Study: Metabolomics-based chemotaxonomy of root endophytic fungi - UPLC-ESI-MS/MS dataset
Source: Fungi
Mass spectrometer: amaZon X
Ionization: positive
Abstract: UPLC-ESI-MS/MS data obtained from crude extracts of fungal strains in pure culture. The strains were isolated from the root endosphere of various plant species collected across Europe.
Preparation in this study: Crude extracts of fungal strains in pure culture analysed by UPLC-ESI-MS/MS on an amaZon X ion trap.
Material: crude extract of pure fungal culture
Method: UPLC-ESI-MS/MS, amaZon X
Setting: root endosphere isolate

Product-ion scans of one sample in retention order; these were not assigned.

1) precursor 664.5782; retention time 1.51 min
INTENSE [> 50 %]: 333.9499 551.2280 607.3149 | MODERATE [10–50 %]: 331.9319 334.8122 335.0215 381.9845 495.0229 496.1654 551.9604 552.2687 602.1674 607.5086 608.2759 608.5103 628.2146 645.0847 647.0845

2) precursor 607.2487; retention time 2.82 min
INTENSE [> 50 %]: 348.7904 | MODERATE [10–50 %]: 241.0240 333.8335 350.8498 369.0223 373.1780 374.2717 377.2407 388.8656 402.1621 544.8663 551.3030 559.7721 562.0286 563.0221 587.0939 588.0972 | FAINT [≤ 10 %]: 347.7532

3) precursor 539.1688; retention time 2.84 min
INTENSE [> 50 %]: 280.9163 | MODERATE [10–50 %]: 192.9280 213.8966 279.9432 504.8356 519.1064 522.1013 | FAINT [≤ 10 %]: 360.0822 397.8655 407.8716 410.6785 429.0837 450.1154 478.9284 494.0535 500.8402 508.9905 520.9818

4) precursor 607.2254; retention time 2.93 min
INTENSE [> 50 %]: 355.9284 377.9908 496.0573 560.0371 567.4284 588.0281 | MODERATE [10–50 %]: 226.8653 309.9584 321.9284 323.9955 402.4603 404.9280 448.9285 528.9359 544.8995 557.9594 574.8546 588.7412

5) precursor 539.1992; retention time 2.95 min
INTENSE [> 50 %]: 212.0218 350.8343 423.9093 464.0193 502.9273 518.9865 | MODERATE [10–50 %]: 265.8965 310.0131 359.0848 368.2095 380.9913 403.9589 425.9394 447.9282 477.0844 501.1465 507.8353 537.0532

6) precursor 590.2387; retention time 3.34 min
INTENSE [> 50 %]: 333.9208 552.2045 571.0997 572.9539 | MODERATE [10–50 %]: 316.9280 318.8971 370.0841 370.4318 443.8345 457.9909 476.9290 498.0170 499.0116 541.9961 543.0476 552.9621 556.1594 570.0535

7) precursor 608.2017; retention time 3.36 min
INTENSE [> 50 %]: 494.4906 500.3974 513.9141 535.1787 571.8357 574.2006 574.9999 587.9750 589.0686 591.1407 | MODERATE [10–50 %]: 270.9281 321.2718 432.8344 441.9366 453.0852 518.0432 570.9973 576.0229

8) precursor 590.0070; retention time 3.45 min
INTENSE [> 50 %]: 559.0129 570.2369 | MODERATE [10–50 %]: 196.8348 296.9841 332.0131 337.8657 358.6801 438.8966 448.8661 463.9948 476.8816 477.9995 511.9610 520.3967 536.0881 542.0115 570.9299 571.9860

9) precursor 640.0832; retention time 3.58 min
INTENSE [> 50 %]: 479.8491 527.8641 528.9222 621.1061 | MODERATE [10–50 %]: 339.9072 345.7093 365.8968 379.8982 389.9597 446.7093 472.9907 497.7280 509.9910 563.0740 594.2092 603.0662 604.1274 620.0065

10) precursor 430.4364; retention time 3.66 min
INTENSE [> 50 %]: 398.0786 412.0790 | MODERATE [10–50 %]: 143.0306 147.0218 150.1782 180.9398 192.9726 194.9669 209.1101 219.0063 233.9651 234.1308 266.9167 300.2417 362.8847 380.9162 410.0132 413.0366

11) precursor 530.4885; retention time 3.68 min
INTENSE [> 50 %]: 267.8288 415.9396 470.0633 511.0114 | MODERATE [10–50 %]: 164.0830 164.9904 250.0530 256.9280 262.8764 266.9174 296.1483 332.0242 412.8033 419.8031 460.8037 463.8855 495.1783 512.8933

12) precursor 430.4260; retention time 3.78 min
INTENSE [> 50 %]: 380.8574 411.9816 | MODERATE [10–50 %]: 121.1156 179.9281 286.8537 299.9533 315.9516 316.2768 324.1782 369.0098 381.9488 384.1497 385.0216 393.8707 409.9823 410.6953 413.0413 428.0882

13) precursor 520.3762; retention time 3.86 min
INTENSE [> 50 %]: 503.1041 | MODERATE [10–50 %]: 262.9914 267.9593 272.8120 308.0236 458.8674 459.2428 464.8947 499.9339 501.0439 501.8943 503.8936 504.1403 | FAINT [≤ 10 %]: 360.8350 384.9877 472.8062 485.9591 488.0842

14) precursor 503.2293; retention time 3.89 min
INTENSE [> 50 %]: 483.9496 | MODERATE [10–50 %]: 170.0843 233.9905 236.8343 263.9280 276.9193 299.9596 389.8109 399.2095 399.9517 440.8035 444.1784 455.9296 470.9584 472.9284 482.9955 484.9258 485.9373

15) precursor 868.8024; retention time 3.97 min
INTENSE [> 50 %]: 722.4105 | MODERATE [10–50 %]: 414.1891 723.4388 | FAINT [≤ 10 %]: 249.0980 415.1509 443.8936 446.0100 446.9988 448.8918 576.2206 705.0126 724.3910 787.9973 803.0674 819.2443 820.0844 849.3335 850.5453

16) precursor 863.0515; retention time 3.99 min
INTENSE [> 50 %]: 442.9446 | MODERATE [10–50 %]: 440.9635 441.9396 | FAINT [≤ 10 %]: 443.9246 843.1053 844.3729

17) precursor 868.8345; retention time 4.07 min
INTENSE [> 50 %]: 722.4229 | MODERATE [10–50 %]: 414.1445 723.3921 866.4767 | FAINT [≤ 10 %]: 415.1301 576.3488 720.4771 724.3712

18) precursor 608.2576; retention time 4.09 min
INTENSE [> 50 %]: 591.1713 | MODERATE [10–50 %]: 326.9644 519.9968 572.0656 588.0079 589.1398 590.0201 591.3724 592.2081 | FAINT [≤ 10 %]: 312.8656 373.9906 381.9279 405.9451 480.9907 546.1217 547.1273 551.3654 591.8705

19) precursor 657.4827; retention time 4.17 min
INTENSE [> 50 %]: 639.1305 | MODERATE [10–50 %]: 485.9589 621.1179 640.1393 | FAINT [≤ 10 %]: 486.9797 504.0294 622.1384 637.0984

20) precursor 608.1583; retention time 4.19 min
INTENSE [> 50 %]: 576.3225 591.2982 | MODERATE [10–50 %]: 176.9576 321.8967 471.8344 474.0545 496.7715 521.9902 532.7435 547.0299 563.0250 565.1259 570.1126 573.9473 575.9875 587.9949 589.0485 589.9708

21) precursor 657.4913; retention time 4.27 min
INTENSE [> 50 %]: 639.1234 | MODERATE [10–50 %]: 622.0831 640.1445 | FAINT [≤ 10 %]: 485.9375 486.9839 503.9831 596.0214 621.1200 637.2629 638.1555

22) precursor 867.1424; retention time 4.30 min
INTENSE [> 50 %]: 720.4301 722.4109 | MODERATE [10–50 %]: 412.1339 414.1290 721.3892 723.3934 848.4957 849.4608 850.4734 | FAINT [≤ 10 %]: 396.1142 413.1089 574.3007 864.3967

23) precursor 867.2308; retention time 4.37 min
INTENSE [> 50 %]: 850.5283 | MODERATE [10–50 %]: 720.4438 721.4227 722.4487 851.4446 | FAINT [≤ 10 %]: 412.1502 414.1734 576.3267 704.4409 723.4033 850.7553 864.5084

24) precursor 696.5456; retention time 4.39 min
INTENSE [> 50 %]: 664.0662 676.2214 677.0226 679.2979 | MODERATE [10–50 %]: 263.8969 424.8346 451.0845 476.9655 483.9781 518.0222 543.0232 549.9116 554.9907 631.1782 634.0801 659.1505 660.0864 678.0716

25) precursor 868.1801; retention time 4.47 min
INTENSE [> 50 %]: 850.5578 | MODERATE [10–50 %]: 722.4628 851.5078 862.4633 | FAINT [≤ 10 %]: 704.3953 705.4424 720.4030 721.4373 723.4600 863.4809 866.4894

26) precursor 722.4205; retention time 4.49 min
INTENSE [> 50 %]: 704.4084 705.3882 | MODERATE [10–50 %]: 576.3558 706.3515 | FAINT [≤ 10 %]: 396.1626 414.1023 558.3169 574.2535 577.3021 702.0779 703.3115 720.3801

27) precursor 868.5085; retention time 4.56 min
INTENSE [> 50 %]: 866.5040 | MODERATE [10–50 %]: 396.1606 434.9117 704.3875 705.4352 720.4259 721.4064 722.3919 850.5272 851.5266 | FAINT [≤ 10 %]: 397.1860 412.1786 435.9123 452.8764 723.4380 847.5068 852.4886 862.4830

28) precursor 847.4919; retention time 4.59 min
INTENSE [> 50 %]: 434.8944 | MODERATE [10–50 %]: 392.1422 435.8973 700.4229 701.3997 | FAINT [≤ 10 %]: 456.9704 557.3108 702.3799 703.3514 797.0753 816.0753 827.1742 829.2672 830.1769

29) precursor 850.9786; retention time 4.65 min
INTENSE [> 50 %]: 704.4397 | MODERATE [10–50 %]: 396.1509 705.4094 706.3893 | FAINT [≤ 10 %]: 378.1594 397.1948 558.2766

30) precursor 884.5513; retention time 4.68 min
INTENSE [> 50 %]: 740.4089 866.5065 867.5078 882.4662 | MODERATE [10–50 %]: 414.1716 430.1600 432.1502 722.3945 736.4560 737.4952 738.4342 739.4465 864.5296 | FAINT [≤ 10 %]: 428.1656 854.4728 855.4670 878.5029 881.4239

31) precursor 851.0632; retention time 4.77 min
INTENSE [> 50 %]: 704.4288 | MODERATE [10–50 %]: 396.1472 705.4190 706.4081 | FAINT [≤ 10 %]: 397.1496 559.3135 560.2944 848.4800

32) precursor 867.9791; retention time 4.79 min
INTENSE [> 50 %]: 720.4214 722.3928 | MODERATE [10–50 %]: 412.1729 414.1678 721.4152 723.4132 850.5316 851.5179 | FAINT [≤ 10 %]: 394.0596 413.1268 415.1903 576.2413 577.3196 704.3738

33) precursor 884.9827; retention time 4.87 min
INTENSE [> 50 %]: 738.4288 | MODERATE [10–50 %]: 412.1440 414.1632 430.1374 722.4554 739.4044 740.4426 850.4820 866.5287 | FAINT [≤ 10 %]: 396.1449 431.1646 592.2641 704.4056 723.3962 822.4661 849.5121 867.4719 882.5424

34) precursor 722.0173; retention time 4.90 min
INTENSE [> 50 %]: 414.1484 576.3047 | MODERATE [10–50 %]: 378.0779 412.1306 415.1520 574.3252 577.3035 704.3936 720.3508 | FAINT [≤ 10 %]: 379.1165 380.1617 394.1153 396.0636 413.1392 575.2584 701.9479 702.1570 705.3759

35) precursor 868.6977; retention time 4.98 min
INTENSE [> 50 %]: 850.5352 851.4674 | MODERATE [10–50 %]: 722.4682 723.4230 852.4859 | FAINT [≤ 10 %]: 394.1726 396.1692 398.2112 412.1743 414.1884 720.4155 724.4254 808.4620 809.4600 864.4980 866.5081

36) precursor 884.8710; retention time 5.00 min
INTENSE [> 50 %]: 866.4991 867.4966 | MODERATE [10–50 %]: 414.1766 738.4174 850.5274 851.4691 882.5153 | FAINT [≤ 10 %]: 396.1493 430.1448 704.4581 722.4582 723.4937 739.4239 740.4476 852.4785 853.4971 864.4807 868.5394

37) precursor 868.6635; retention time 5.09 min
INTENSE [> 50 %]: 850.5208 851.4927 | MODERATE [10–50 %]: 380.1708 720.4073 722.4013 723.4415 724.4431 866.5042 | FAINT [≤ 10 %]: 381.1834 396.1783 398.1763 414.1696 704.4002 705.3951 706.3922 707.4587 721.4600 852.5173

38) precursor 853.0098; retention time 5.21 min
INTENSE [> 50 %]: 706.4233 | MODERATE [10–50 %]: 398.1826 707.3718 | FAINT [≤ 10 %]: 380.1570 399.1536 708.3457

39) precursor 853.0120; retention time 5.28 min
INTENSE [> 50 %]: 706.4647 | MODERATE [10–50 %]: 398.1834 707.4056 708.4048 | FAINT [≤ 10 %]: 380.1530 399.2120 560.3147

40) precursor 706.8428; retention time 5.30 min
INTENSE [> 50 %]: 560.3267 | MODERATE [10–50 %]: 398.1703 399.1770 561.2888 | FAINT [≤ 10 %]: 380.1798 562.2909 704.3776

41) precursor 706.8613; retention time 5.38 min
INTENSE [> 50 %]: 398.1556 560.2958 | MODERATE [10–50 %]: 399.1653 561.2676 | FAINT [≤ 10 %]: 366.1666 380.2061 562.3516 574.9623

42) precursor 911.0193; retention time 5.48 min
INTENSE [> 50 %]: 398.1658 764.4572 | MODERATE [10–50 %]: 399.1537 706.4267 707.4474 765.4517 766.4418 850.4991 851.4649 | FAINT [≤ 10 %]: 380.2086 708.3965 852.4649

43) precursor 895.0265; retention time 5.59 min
INTENSE [> 50 %]: 398.1978 706.4551 748.4873 834.5277 | MODERATE [10–50 %]: 426.1880 707.4232 708.4464 734.4321 749.4653 750.4487 835.4881 | FAINT [≤ 10 %]: 380.1952 399.2437 560.3466 688.4246 735.3931 836.5697 878.5068

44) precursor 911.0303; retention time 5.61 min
INTENSE [> 50 %]: 398.1725 764.4637 | MODERATE [10–50 %]: 399.1984 706.4490 707.4430 765.4680 766.4639 850.5091 851.4940 908.5464 | FAINT [≤ 10 %]: 380.2324 722.4823 748.4822 750.5291 852.5645 890.4786 891.2862 892.4494

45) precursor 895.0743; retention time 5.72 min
INTENSE [> 50 %]: 706.4545 734.4201 748.4776 834.5026 | MODERATE [10–50 %]: 380.1755 398.1875 399.1883 707.3974 735.4036 736.4310 749.4292 750.4160 835.5357 | FAINT [≤ 10 %]: 396.1928 588.2462 688.3666 708.4066 836.5162

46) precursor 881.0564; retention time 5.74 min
INTENSE [> 50 %]: 734.4500 | MODERATE [10–50 %]: 735.4156 736.3992 | FAINT [≤ 10 %]: 380.1311 588.3402 672.3858 834.4785

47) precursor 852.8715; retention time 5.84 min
INTENSE [> 50 %]: 706.4713 | MODERATE [10–50 %]: 398.1823 707.4053 708.4141 | FAINT [≤ 10 %]: 399.1904 560.3403

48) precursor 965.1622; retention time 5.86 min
INTENSE [> 50 %]: 850.5663 852.5083 | MODERATE [10–50 %]: 706.4377 707.4266 851.5339 853.5543 | FAINT [≤ 10 %]: 398.2219 704.3576 708.4601 764.4474 765.4611 776.4884 777.4696 818.5696 819.5484 920.6388 921.5400

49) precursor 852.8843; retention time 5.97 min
INTENSE [> 50 %]: 706.4730 | MODERATE [10–50 %]: 398.1821 707.3909 708.3914 | FAINT [≤ 10 %]: 399.1246 560.3321

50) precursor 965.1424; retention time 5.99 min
INTENSE [> 50 %]: 850.5787 | MODERATE [10–50 %]: 706.4777 707.4207 851.4980 852.4927 | FAINT [≤ 10 %]: 398.1444 708.4725 764.4162 776.4899 777.4905 818.5929 819.5793 853.4925 920.6435

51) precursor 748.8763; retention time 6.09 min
INTENSE [> 50 %]: 602.3492 | MODERATE [10–50 %]: 398.1606 603.3627 688.4197 689.3919 | FAINT [≤ 10 %]: 366.2108 380.1282 604.2014

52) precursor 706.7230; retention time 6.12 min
INTENSE [> 50 %]: 560.2800 | MODERATE [10–50 %]: 398.1827 399.1724 561.2773 686.2734 | FAINT [≤ 10 %]: 380.1867 381.2435 562.2721 687.0973 688.3262 689.2133 704.3566

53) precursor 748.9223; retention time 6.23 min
INTENSE [> 50 %]: 602.3661 | MODERATE [10–50 %]: 380.1357 445.9908 447.0762 448.0663 485.9566 590.1304 603.3394 604.3254 688.4864 689.4203 728.2337 729.1250 729.3553 730.2874 731.2847 | FAINT [≤ 10 %]: 701.1260 703.0344

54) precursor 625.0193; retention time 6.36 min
INTENSE [> 50 %]: 605.1737 606.1487 607.1710 | MODERATE [10–50 %]: 260.8880 312.9484 323.9849 331.1248 332.9648 348.9221 416.8915 421.0977 435.9827 535.0868 536.9698 541.9170 561.1821 577.1589 589.2489

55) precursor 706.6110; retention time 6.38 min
INTENSE [> 50 %]: 560.2798 | MODERATE [10–50 %]: 398.1475 399.1393 561.2827 673.3342 674.3301 | FAINT [≤ 10 %]: 366.1993 380.1760 546.0597 562.3268 686.1860 687.2610 688.1274 689.2142

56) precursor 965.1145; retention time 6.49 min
INTENSE [> 50 %]: 850.5276 851.5071 | MODERATE [10–50 %]: 818.5831 852.4702 | FAINT [≤ 10 %]: 704.4230 705.4051 706.5002 819.5626 853.4819 920.5798 934.6083 935.5789

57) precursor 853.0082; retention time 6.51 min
INTENSE [> 50 %]: 706.4313 | MODERATE [10–50 %]: 398.1990 707.4095 708.4286 | FAINT [≤ 10 %]: 399.1960 560.3109 561.3558

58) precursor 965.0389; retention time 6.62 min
INTENSE [> 50 %]: 850.5298 | MODERATE [10–50 %]: 706.4557 818.5532 851.4922 852.5071 | FAINT [≤ 10 %]: 398.1645 531.1213 704.4212 705.4531 707.4105 735.4727 819.5632 853.4999 920.6176 921.6352 934.5804 945.3596 962.6031

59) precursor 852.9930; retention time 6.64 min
INTENSE [> 50 %]: 706.4252 | MODERATE [10–50 %]: 398.1651 707.4048 708.4377 | FAINT [≤ 10 %]: 399.1387 560.2713 832.3063 834.3513

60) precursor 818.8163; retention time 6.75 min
INTENSE [> 50 %]: 704.4129 | MODERATE [10–50 %]: 705.3802 706.3975 798.4175 | FAINT [≤ 10 %]: 351.9616 398.1368 499.1590 558.3087 672.4742 707.3673 780.7274 788.4918 789.4734 799.2881 800.1814 800.3571 801.3060 816.5366
